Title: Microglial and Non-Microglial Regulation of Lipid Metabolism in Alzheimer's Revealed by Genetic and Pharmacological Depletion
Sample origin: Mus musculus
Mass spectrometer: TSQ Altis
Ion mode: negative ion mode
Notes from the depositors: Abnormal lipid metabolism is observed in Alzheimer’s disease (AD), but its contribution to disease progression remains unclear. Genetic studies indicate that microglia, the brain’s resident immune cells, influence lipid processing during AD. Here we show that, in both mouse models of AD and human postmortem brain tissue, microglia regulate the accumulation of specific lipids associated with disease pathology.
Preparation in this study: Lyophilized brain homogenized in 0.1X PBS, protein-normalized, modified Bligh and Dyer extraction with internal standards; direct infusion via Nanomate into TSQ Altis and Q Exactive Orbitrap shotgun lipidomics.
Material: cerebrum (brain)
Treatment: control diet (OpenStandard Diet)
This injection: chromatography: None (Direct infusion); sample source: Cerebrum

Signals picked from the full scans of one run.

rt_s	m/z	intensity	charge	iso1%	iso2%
3	632.4	5.9e4	-	-	-
4	723.0	7.3e4	-	-	-
4	715.5	4.4e4	-	-	-
4	644.0	3.6e4	-	-	-
5	772.5	7.5e4	-	-	-
5	680.8	7.4e4	-	-	-
5	609.2	5.1e4	-	-	-
5	823.1	4.6e4	-	-	-
5	634.6	3.6e4	-	-	-
5	639.5	3.0e4	-	-	-
6	608.8	4.9e4	-	-	-
6	946.1	4.7e4	-	-	-
6	760.4	8.4e4	-	-	-
6	876.0	6.8e4	-	-	-
6	664.0	4.7e4	-	-	-
6	608.4	4.6e4	-	-	-
6	752.0	4.1e4	-	-	-
6	955.3	3.8e4	-	-	-
7	763.1	1.1e5	-	-	-
7	920.4	8.3e4	-	-	-
7	770.0	6.2e4	-	-	-
7	903.2	6.0e4	-	-	-
7	731.7	5.7e4	-	-	-
7	972.7	5.1e4	-	-	-
7	838.0	4.8e4	-	-	-
8	708.1	1.1e5	-	-	-
8	954.8	6.5e4	-	-	-
8	925.8	6.3e4	-	-	-
8	845.4	6.2e4	-	-	-
8	642.7	5.4e4	-	-	-
8	654.6	4.6e4	-	-	-
8	613.5	3.5e4	-	-	-
9	732.9	8.0e4	-	-	-
9	689.4	7.9e4	1	55	-
9	793.1	7.6e4	-	-	-
9	776.3	6.9e4	-	-	-
9	632.0	5.2e4	-	-	-
9	717.1	5.2e4	-	-	-
9	963.2	5.2e4	-	-	-
9	922.4	5.0e4	-	-	-
10	708.9	1.2e5	-	-	-
10	688.9	8.8e4	-	-	-
10	723.9	6.7e4	-	-	-
10	900.9	6.5e4	-	-	-
10	740.9	6.1e4	-	-	-
10	872.4	6.0e4	-	-	-
10	742.9	5.9e4	-	-	-
10	940.8	5.9e4	-	-	-
10	936.5	5.8e4	-	-	-
10	650.9	5.4e4	-	-	-
10	963.7	5.1e4	-	-	-
10	705.6	4.9e4	-	-	-
10	859.2	4.4e4	-	-	-
10	775.9	7.7e4	-	-	-
10	805.9	7.7e4	-	-	-
10	893.3	7.0e4	-	-	-
10	813.5	6.7e4	-	-	-
10	985.1	6.7e4	-	-	-
10	693.9	6.6e4	-	-	-
10	877.8	6.5e4	-	-	-
10	976.0	6.3e4	-	-	-
10	721.1	6.1e4	-	-	-
10	895.2	5.6e4	-	-	-
10	917.2	5.6e4	-	-	-
10	704.5	5.4e4	-	-	-
10	826.6	5.3e4	-	-	-
10	664.4	5.0e4	-	-	-
10	643.0	5.0e4	-	-	-
10	968.2	4.7e4	-	-	-
11	795.8	8.5e4	-	-	-
11	779.4	7.8e4	-	-	-
11	690.9	7.8e4	-	-	-
11	761.7	7.3e4	-	-	-
11	798.9	7.1e4	-	-	-
11	941.3	7.0e4	-	-	-
11	729.0	6.9e4	-	-	-
11	982.2	5.9e4	1	85	-
11	843.9	5.6e4	-	-	-
11	952.9	5.6e4	-	-	-
11	672.8	5.3e4	-	-	-
11	827.5	5.2e4	-	-	-
11	899.8	5.2e4	-	-	-
11	980.4	5.2e4	-	-	-
11	935.5	5.1e4	-	-	-
11	939.6	4.9e4	-	-	-
11	615.5	4.9e4	-	-	-
11	657.6	4.6e4	-	-	-
11	965.6	4.5e4	-	-	-
11	993.6	4.5e4	-	-	-
11	959.6	4.2e4	-	-	-
12	791.2	8.4e4	-	-	-
12	821.5	8.2e4	-	-	-
12	802.2	7.7e4	-	-	-
12	849.0	6.5e4	-	-	-
12	771.9	6.4e4	-	-	-
12	868.9	6.2e4	-	-	-
12	733.9	5.9e4	-	-	-
12	924.2	5.6e4	-	-	-
12	921.6	5.4e4	-	-	-
12	735.8	5.4e4	-	-	-
